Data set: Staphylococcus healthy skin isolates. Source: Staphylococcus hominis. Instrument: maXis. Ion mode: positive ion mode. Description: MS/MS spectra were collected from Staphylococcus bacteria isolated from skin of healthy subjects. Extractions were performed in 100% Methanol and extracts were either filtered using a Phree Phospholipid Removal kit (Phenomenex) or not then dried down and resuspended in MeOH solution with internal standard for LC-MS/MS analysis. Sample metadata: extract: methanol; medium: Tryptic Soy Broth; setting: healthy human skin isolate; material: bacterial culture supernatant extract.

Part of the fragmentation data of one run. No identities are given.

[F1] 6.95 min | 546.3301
abundant, above 30% of base peak: [488.2846 487.3008 431.2363 375.1698 319.1034 263.0458]
less abundant, 5-30%: [509.3752 505.3031 489.3033 488.3288 488.2106 432.2538 412.7788 376.1514 349.2566 304.8237 217.1420 197.0810]

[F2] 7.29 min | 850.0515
abundant, above 30% of base peak: [850.0397 808.0001]
less abundant, 5-30%: [810.0038 808.9987 676.9974 675.9470 563.9509 537.4122 480.0079 449.8715 373.9973 368.8954 359.9391 319.8726 247.2452 245.9270 115.0845 114.0378]

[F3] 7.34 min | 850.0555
abundant, above 30% of base peak: [807.9938]
less abundant, 5-30%: [850.0461 809.0057 808.9604 676.9920 675.9799 500.9931 493.2715 431.9211 429.9493 329.9856 326.0833 317.9477 298.0083 295.9147 228.9083 217.0876 175.9836]

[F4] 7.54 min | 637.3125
abundant, above 30% of base peak: [637.3095 582.2438 581.2446 337.0255]
less abundant, 5-30%: [585.4349 582.1672 536.2115 526.1789 525.1931 525.1635 497.0394 495.0355 393.0817 346.0556 338.9066 338.0397 239.0394 147.1182]

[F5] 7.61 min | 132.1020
abundant, above 30% of base peak: [132.1036]
less abundant, 5-30%: [116.0323 86.0979 86.0868]

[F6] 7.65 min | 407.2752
abundant, above 30% of base peak: [407.2761]
less abundant, 5-30%: [369.1381 334.2527 321.2442 305.2254 266.1643 251.0486 196.8677 195.1213 189.0927 182.0794]
low abundance, below 5%: [362.2956 222.1461]

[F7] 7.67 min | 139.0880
abundant, above 30% of base peak: [139.0854]
less abundant, 5-30%: [80.9431]

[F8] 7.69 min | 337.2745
abundant, above 30% of base peak: [337.2716 109.1014]
less abundant, 5-30%: [335.2311 335.1553 318.2953 313.1985 301.2933 237.0027 234.0007 211.2053 209.2103 209.0773 162.9189 95.0890]
low abundance, below 5%: [280.0688]

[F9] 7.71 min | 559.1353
abundant, above 30% of base peak: [559.1391 373.1053 208.0254]
less abundant, 5-30%: [523.3071 520.4364 493.3702 438.1559 380.1928 375.0977 372.1167 350.8737 301.0508 267.0612 225.0408 223.0643 204.0557 115.0713]

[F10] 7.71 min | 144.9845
abundant, above 30% of base peak: [144.9823 121.9632]

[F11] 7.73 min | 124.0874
abundant, above 30% of base peak: [124.0866]
less abundant, 5-30%: [124.0361 123.0772]
low abundance, below 5%: [124.3370]

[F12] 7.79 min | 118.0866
abundant, above 30% of base peak: [118.0876]

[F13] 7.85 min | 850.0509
abundant, above 30% of base peak: [808.9883 808.0193]
less abundant, 5-30%: [807.8885 655.9673 471.2341 432.9305 431.9581 429.9595 411.9315 357.9443 340.9058 330.2304 304.9232 248.9250 237.9438 236.9636 101.1029 93.0695]

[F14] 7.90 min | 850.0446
abundant, above 30% of base peak: [850.0323 808.0014]
less abundant, 5-30%: [832.5568 810.0059 675.9897 675.9408 642.8962 597.0889 568.9774 447.2791 386.7636 375.2468 360.7872 299.9177 283.8500 247.0147 245.9418 227.9270]

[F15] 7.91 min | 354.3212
abundant, above 30% of base peak: [354.3205 331.3000]
less abundant, 5-30%: [350.3293 349.3172 333.3150 332.3229 331.3564 331.2616 314.2957 313.2881 313.2296 278.1372 271.2397 185.1301 157.0826 132.0928 107.9669 95.0113]

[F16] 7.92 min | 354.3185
abundant, above 30% of base peak: [354.3206 331.3043]
less abundant, 5-30%: [352.3225 332.3063 332.2564 331.2470 297.2945 294.1955 253.2907 240.0662 227.2020 226.2016 225.1491 222.0620 153.0961 118.0775 113.0749 75.0211]

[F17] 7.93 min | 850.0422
abundant, above 30% of base peak: [807.9937]
less abundant, 5-30%: [850.0500 809.0049 807.9254 807.8432 676.8969 675.9744 583.9701 523.9394 456.1814 431.9504 381.2958 359.9532 319.9318 299.9202 289.1797 248.9224 246.8925]

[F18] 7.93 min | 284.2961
abundant, above 30% of base peak: [247.2461 244.1322 241.2144 225.0100 89.0613]

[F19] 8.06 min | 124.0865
abundant, above 30% of base peak: [106.0768]

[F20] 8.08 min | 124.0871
abundant, above 30% of base peak: [124.0885]
less abundant, 5-30%: [123.9703 123.1134 123.0988]

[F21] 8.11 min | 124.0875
abundant, above 30% of base peak: [124.0873]
low abundance, below 5%: [107.0810]

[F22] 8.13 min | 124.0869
abundant, above 30% of base peak: [124.0884]
less abundant, 5-30%: [124.0414]

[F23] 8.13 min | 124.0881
abundant, above 30% of base peak: [124.0884]
less abundant, 5-30%: [83.0592]

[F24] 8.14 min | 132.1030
abundant, above 30% of base peak: [132.1041]
less abundant, 5-30%: [121.9701 86.0985 85.8913]

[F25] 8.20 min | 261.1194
abundant, above 30% of base peak: [244.0435 237.1173 219.1111]
less abundant, 5-30%: [221.0146]

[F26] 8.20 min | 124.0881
abundant, above 30% of base peak: [124.0870]
less abundant, 5-30%: [124.0615 123.9546 123.0911]

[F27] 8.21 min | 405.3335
abundant, above 30% of base peak: [405.3304]
less abundant, 5-30%: [380.0401]
low abundance, below 5%: [403.1975 403.1388 402.0504 385.2767 365.3308 283.2633]

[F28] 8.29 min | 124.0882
abundant, above 30% of base peak: [124.0890]
less abundant, 5-30%: [124.0408]
low abundance, below 5%: [124.1954]

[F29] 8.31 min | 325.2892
abundant, above 30% of base peak: [325.2931]
less abundant, 5-30%: [297.2588 286.8857 286.3124 285.2753 267.2780 267.2592 235.1367 135.1480 80.9446]
low abundance, below 5%: [286.0238]

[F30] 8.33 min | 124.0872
abundant, above 30% of base peak: [124.0882]
low abundance, below 5%: [124.4707 123.9671]
